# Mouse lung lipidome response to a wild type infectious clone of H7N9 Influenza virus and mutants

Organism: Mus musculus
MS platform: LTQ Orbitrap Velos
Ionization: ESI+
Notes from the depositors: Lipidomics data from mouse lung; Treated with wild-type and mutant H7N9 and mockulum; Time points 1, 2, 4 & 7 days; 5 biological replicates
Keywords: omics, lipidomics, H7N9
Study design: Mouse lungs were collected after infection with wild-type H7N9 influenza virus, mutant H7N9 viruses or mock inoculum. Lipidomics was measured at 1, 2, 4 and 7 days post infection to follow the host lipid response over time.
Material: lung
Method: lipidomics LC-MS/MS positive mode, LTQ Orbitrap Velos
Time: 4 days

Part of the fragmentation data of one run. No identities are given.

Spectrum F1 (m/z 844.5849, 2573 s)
strong (>30%): 551.5662 627.6283 659.6218
medium (5-30%): 341.2806 605.6577 620.3192 626.5095 763.5737 781.7457 784.5248 826.6680
weak (<5%): 184.0658 241.1752 361.3915 408.3766 498.3019 560.4557 600.5869 628.6200 645.6231 660.5507 703.7034 743.6350 756.7424 757.6125 769.7361 770.6292 786.6597 787.4812 801.6337 808.5737 812.4825 827.6464

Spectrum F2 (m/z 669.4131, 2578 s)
strong (>30%): 484.4373 544.4756 611.3776 613.4159 624.4470 650.7717 651.6267
medium (5-30%): 195.0894 237.0871 341.9667 383.3416 462.6732 539.4476 545.5827 549.6329 563.4464 564.3476 568.4667 571.6147 575.7343 584.2833 587.7429 588.6556 593.6420 594.7001 595.5523 605.4613 606.5779 623.4772 625.5175
weak (<5%): 365.3580 413.3885 483.4597 501.2620 574.5870 578.5435

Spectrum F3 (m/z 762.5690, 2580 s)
strong (>30%): 577.5020 621.4778
medium (5-30%): 183.9544 704.5054 706.4331 744.5989
weak (<5%): 210.9047 399.2408 506.3307 524.2778 730.6648

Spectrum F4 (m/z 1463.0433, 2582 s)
strong (>30%): 729.5159 894.7711 1390.9338
medium (5-30%): 728.6028 734.8868 854.6541 893.1796 896.6045 1206.7905 1343.7915 1363.0376 1405.2223 1419.1024

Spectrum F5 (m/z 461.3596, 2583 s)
strong (>30%): 141.0710 155.0540 289.0858 303.0716
medium (5-30%): 99.0483 113.1070 148.9947 288.0804 307.1245 321.1631
weak (<5%): 83.1164 167.0547 443.3887

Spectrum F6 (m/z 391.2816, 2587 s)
strong (>30%): 113.1002 148.9739 279.1157
medium (5-30%): 166.9970 261.1098 373.2989
weak (<5%): 233.0886

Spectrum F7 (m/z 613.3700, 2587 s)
strong (>30%): 500.2406 501.2437
medium (5-30%): 444.1779 445.1814 499.2377 556.3022 557.3061
weak (<5%): 357.0648 613.3640

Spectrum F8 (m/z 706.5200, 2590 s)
strong (>30%): 184.0724
medium (5-30%): 185.0761 186.0768
weak (<5%): 124.9993

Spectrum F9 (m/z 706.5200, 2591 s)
strong (>30%): 183.9583 184.9983
medium (5-30%): 186.0012
weak (<5%): 688.5940

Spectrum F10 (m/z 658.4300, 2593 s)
strong (>30%): 500.2402 501.2435
medium (5-30%): 444.1775 445.1811 499.2369 557.3062
weak (<5%): 443.1736 556.3009

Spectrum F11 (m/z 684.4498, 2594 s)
strong (>30%): 221.0827 341.0162 355.0673 359.0263 499.2364 555.2984
medium (5-30%): 118.0481 149.0439 167.0549 184.0721 225.0419 239.0926 250.2512 281.0494 285.0085 299.0588 400.9834 418.9957 429.0862 443.1793 611.3597
weak (<5%): 100.1115 147.0158 198.1679 198.7719 201.8130 209.0114 223.0618 267.9417 307.8880 322.3320 343.9300 410.9911 415.0356 594.4380 646.2597

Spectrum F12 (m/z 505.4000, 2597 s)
strong (>30%): 460.3059 487.4116
medium (5-30%): 193.0941 194.7980 223.0975 281.0454 283.0449 305.3726 312.2427 361.3467 417.1399 424.1942 430.4365 442.2435 445.4328 447.4116 459.1808 461.3457 469.4533 486.4761 488.4171 489.2928
weak (<5%): 179.0209 185.1349 218.8983 247.0785 249.2379 347.3307 357.3576 401.3326 406.2767 429.2855 450.4307 462.7076 463.3536 496.9203

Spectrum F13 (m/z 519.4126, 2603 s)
strong (>30%): 474.4323 501.3803
medium (5-30%): 123.0322 192.9981 195.0195 221.1413 264.1849 281.0525 307.1537 329.2893 365.2537 379.3805 393.1487 415.1259 420.4260 431.3448 438.2928 445.3029 456.2938 459.3205 461.4326 463.2406 473.5570 475.2981 483.3423 500.5251 502.4382 503.2425
weak (<5%): 152.9869 197.1264 274.1688 391.3795 414.1190 416.3979 422.2032 464.3227

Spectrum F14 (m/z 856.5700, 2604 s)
strong (>30%): 183.9842 671.5186
medium (5-30%): 184.9623 185.9612 769.6078 838.5918
weak (<5%): 528.4724 612.5431 650.5635 758.5652

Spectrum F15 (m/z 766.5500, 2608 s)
strong (>30%): 184.0721 198.9729
medium (5-30%): 216.9823 489.2602 511.2394 625.5145
weak (<5%): 155.1843 230.1960 260.2986 289.9102 332.2997 399.3750 403.2773 483.0349 745.4259

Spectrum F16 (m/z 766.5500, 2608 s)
strong (>30%): 198.8914 511.2669 625.6543 748.6069
medium (5-30%): 184.0724 199.7930 301.3033 375.1913 403.3136 437.3482 489.4119 490.4649 549.6649 551.6283 594.5826 613.4265 643.6464 685.6235 693.5494 703.6067 707.5391 708.6045 721.5981 749.6517
weak (<5%): 216.9688 325.2033 364.3335 482.5164 493.2955 512.3544 565.3944 581.6204 640.7202 661.5581 667.6174 723.4158

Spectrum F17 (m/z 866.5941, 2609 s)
strong (>30%): 681.6885
medium (5-30%): 258.1143 350.2787 516.3604 593.6647 609.5958 623.6222 627.5792 659.7446 682.6053 726.6373 736.8824 765.6519 768.7327 803.0961 806.7284 808.6255 830.6239 834.6798 848.7360 849.8970
weak (<5%): 352.3391 387.3252 517.4333 521.4937 582.3647 610.4971 621.5239 622.8716 657.4647 745.6052 785.7831 792.5302 803.7213 807.6223 848.1279

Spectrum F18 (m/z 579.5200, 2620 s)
strong (>30%): 239.1716 240.1582 265.2756 266.2297 267.2685
medium (5-30%): 123.0714 135.0203 136.0677 137.0663 138.0800 149.0622 150.1119 151.1207 163.1947 165.1534 222.2040 241.2337 248.2359 249.2072 321.2747 322.2224 323.2460 504.5681 505.5139 523.5204 561.4344
weak (<5%): 121.0618 122.0329 124.0630 139.1450 164.0723 166.0981 192.1398 221.1772 519.4548 562.3000

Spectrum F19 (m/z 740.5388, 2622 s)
strong (>30%): 695.4653 722.6455
medium (5-30%): 364.2179 377.3810 422.3117 478.3689 568.6487 599.6832 604.7300 639.5212 641.5734 642.4937 647.5082 649.5033 659.6620 677.6704 681.5420 696.4050 723.6511
weak (<5%): 184.1259 283.1685 320.3242 351.3412 404.4292 421.4244 456.4196 477.3915 480.4875 520.4987 555.5851 571.6412 587.7084 643.4984 648.4459 666.4790 704.7874

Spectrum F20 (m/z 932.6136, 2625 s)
strong (>30%): 286.9888
medium (5-30%): 287.9925 304.9980
weak (<5%): 184.0718 627.5183

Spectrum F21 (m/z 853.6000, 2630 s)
strong (>30%): 609.5276
medium (5-30%): 324.2775 350.2496 361.2969 387.3212 542.3441 568.2890 808.5010
weak (<5%): 441.2952 496.3107 522.3430 610.3799 835.6345

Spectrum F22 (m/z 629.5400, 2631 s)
strong (>30%): 341.3457 342.3343 343.3101
medium (5-30%): 270.2469
weak (<5%): 203.2566 204.1397 269.2278 271.2193 344.3141 396.3859 611.4888

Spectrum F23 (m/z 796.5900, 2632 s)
strong (>30%): 579.5227
medium (5-30%): 95.0852 184.0722 265.2512 339.2879 340.2911 577.5153 578.5189 625.5148
weak (<5%): 97.1008 109.1007 121.1006 123.1162 135.1161 183.0406 239.2356 240.2390 266.2545 313.2718 314.2749 315.2783 341.2938

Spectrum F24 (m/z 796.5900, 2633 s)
strong (>30%): 578.6337 579.5742
medium (5-30%): 577.6538 625.5670
weak (<5%): 580.3425

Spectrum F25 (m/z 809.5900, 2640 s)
strong (>30%): 184.0205 578.6591 610.6211 624.6670 791.6289
medium (5-30%): 185.0434 214.8292 231.0876 471.2564 577.6115 579.6177 592.6194 609.6011 623.6787 636.7144 637.5924 668.6866 697.5336 708.6309 711.6722 727.6666 735.5303 746.7267 764.8010 792.7596
weak (<5%): 536.4729 565.4362 569.3052 591.6886 616.4785 625.6512 633.7817 638.7791 710.6218 728.7318 750.6512

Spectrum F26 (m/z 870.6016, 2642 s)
strong (>30%): 577.5235 653.6489
medium (5-30%): 183.9539 341.2838 578.2650 626.6266 651.5138 652.6388 685.7019 810.3636 825.6901 852.5912
weak (<5%): 211.1812 342.2592 496.4877 555.5355 575.7648 603.4702 625.7280 671.7319 740.4078 789.6525 807.5387 812.0183 812.6528 838.9056 840.7191 854.1417 870.6140

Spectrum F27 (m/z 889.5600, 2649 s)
strong (>30%): 629.6040
medium (5-30%): 610.5930 627.5996 628.5868 704.6522 831.7051 871.7617
weak (<5%): 270.2813 341.4185 343.4133 344.2798 345.2994 630.7251 829.5656 870.9645

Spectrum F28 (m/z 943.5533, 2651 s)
strong (>30%): 194.9989 639.3488 701.6732 925.8312
medium (5-30%): 355.4142 360.2844 361.2299 373.3740 401.3628 483.5521 558.5197 577.6833 578.6874 603.3151 618.3246 655.6245 683.5853 700.9963 702.7075 711.5125 730.4906 749.5980 763.5870 767.7015 771.7585 794.5958 845.8484 853.8204 871.4237 881.8365 883.6349 890.8613 898.7786 911.6298 915.1455 926.6863

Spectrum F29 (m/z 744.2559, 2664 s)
strong (>30%): 429.1055 445.1217 667.1328
medium (5-30%): 184.0040 281.1031 297.0188 355.0636 371.0822 519.2333 681.1725
weak (<5%): 223.0456 267.0076 341.0614 526.3613 651.1277 684.5204 688.4647

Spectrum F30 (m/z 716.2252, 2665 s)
strong (>30%): 429.0627 445.0594 667.0134 681.1578
medium (5-30%): 183.9756 281.0789 296.9993 355.0356 371.0244 519.1367 651.0334
weak (<5%): 223.0465 266.9999 341.0629 429.9538 698.6088

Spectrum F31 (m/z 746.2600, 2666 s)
strong (>30%): 184.0377 373.1122 429.1314 430.1530 431.1386 447.1323 575.5283 669.2223 683.3643 728.6427
medium (5-30%): 195.0013 281.1195 282.0863 297.1819 355.1091 356.1611 357.0591 371.1678 372.1486 445.1206 446.1796 521.3454 551.7137 653.0518 668.3971 682.2854 686.6426 687.5613 729.7322
weak (<5%): 223.1275 283.1242 299.1674 432.0390 576.3127 685.9695 727.7390

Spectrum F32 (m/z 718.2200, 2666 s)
strong (>30%): 429.0433 430.1153 431.0767 447.1410 668.3738 669.1689 683.2484
medium (5-30%): 184.0157 223.1222 281.0707 297.0916 299.0286 355.1798 356.0533 357.0862 371.0536 372.1274 373.1484 445.0778 446.2368 653.2058 700.6002
weak (<5%): 207.0071 224.0168 237.0854 267.0135 283.1093 298.0602 519.2183 521.0750 620.6465 637.4113 652.1298 658.5330 669.9680 699.6875

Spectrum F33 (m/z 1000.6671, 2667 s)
strong (>30%): 609.6124 610.4805 749.7831 771.8422 828.8184 870.7755 922.8674 982.0950 982.7819
medium (5-30%): 247.1860 372.1209 390.3427 477.4684 494.5168 577.5508 580.3655 653.6763 658.5928 684.8262 687.3453 693.5076 706.6947 715.6449 716.4563 720.6183 779.6351 787.3755 800.5374 858.8577 900.9464 913.8687 919.1289 924.8457 941.6881 964.4438 966.0066

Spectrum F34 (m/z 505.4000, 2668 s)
strong (>30%): 460.2343 487.4042 488.2378
medium (5-30%): 123.0626 139.0274 281.0852 283.1029 301.1917 341.1891 343.3005 431.3000 442.1782 445.3523 447.3021 469.4215
weak (<5%): 174.0222 186.0824 195.0389 197.2410 266.2688 267.1690 270.9608 282.0411 284.0685 352.6812 361.4423 375.2029 376.2914 417.2790 424.3206 430.2630 449.4471 462.4487 470.2754 489.1061 496.8744

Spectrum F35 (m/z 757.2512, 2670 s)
strong (>30%): 184.0721
medium (5-30%): 185.0757 186.0764
weak (<5%): 93.9987 124.9991 129.9974 194.8333 229.9528 328.9100 460.4340 511.2415 511.4212 551.0197 695.0576

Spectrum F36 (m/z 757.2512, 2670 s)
strong (>30%): 183.9577
medium (5-30%): 184.8818 186.0563 697.5892 698.5566 712.2599 738.7780 739.6522 740.5529
weak (<5%): 321.0742 371.1732 423.4251 468.3830 539.0854 565.5900 569.2302 572.5417 574.5604 613.5790 616.5670 656.5096 669.5525 675.5104 676.6949 682.6115 694.6389

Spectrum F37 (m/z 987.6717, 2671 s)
strong (>30%): 624.4211 783.4819 799.5226
medium (5-30%): 219.0875 362.1657 564.3285 579.3893 628.6232 686.3768 743.5686 767.5806 787.5178 828.6045 929.5892
weak (<5%): 346.1697 468.2747 524.3800 623.5851 627.6678 742.4047

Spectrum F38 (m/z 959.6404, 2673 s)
strong (>30%): 654.6105
medium (5-30%): 261.0685 295.1585 297.2495 327.1904 461.4248 487.2428 512.3322 539.4623 547.4361 593.3611 627.7383 648.1202 652.5282 653.7657 674.3582 687.5314 691.5104 695.5345 699.4814 709.1141 713.6267 751.6019 753.4863 764.4489 791.3893 849.6869 871.5342 876.4862 896.7058 901.7368 902.8866 915.7894 923.7219 925.9819 941.6340

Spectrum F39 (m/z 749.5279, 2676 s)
strong (>30%): 184.0915 431.1658 432.1974 433.1787 448.2557 577.6273 623.5469 672.1597 686.2812 731.6370
medium (5-30%): 185.0338 342.1328 357.2293 359.2144 360.2468 365.4327 384.7309 430.0963 434.1440 447.2235 449.2350 450.3032 496.4148 497.4052 511.3150 564.6681 576.3003 578.6642 650.5536 651.7208 671.2280 677.6151 689.6603 690.5526 691.5604 704.7081

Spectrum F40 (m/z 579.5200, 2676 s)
strong (>30%): 239.1661 240.2051 265.2431 266.2250 267.2093
medium (5-30%): 120.9655 123.1101 135.0637 136.1464 137.0765 149.0620 150.1770 151.0880 165.1286 222.1973 241.1823 247.2292 248.2553 249.2316 321.2529 322.2671 323.3428 504.5868 505.5630 523.5781
weak (<5%): 124.0862 138.1056 139.1099 152.1154 164.1060 166.1681 177.1954 179.2126 298.3451 522.6290 561.5941
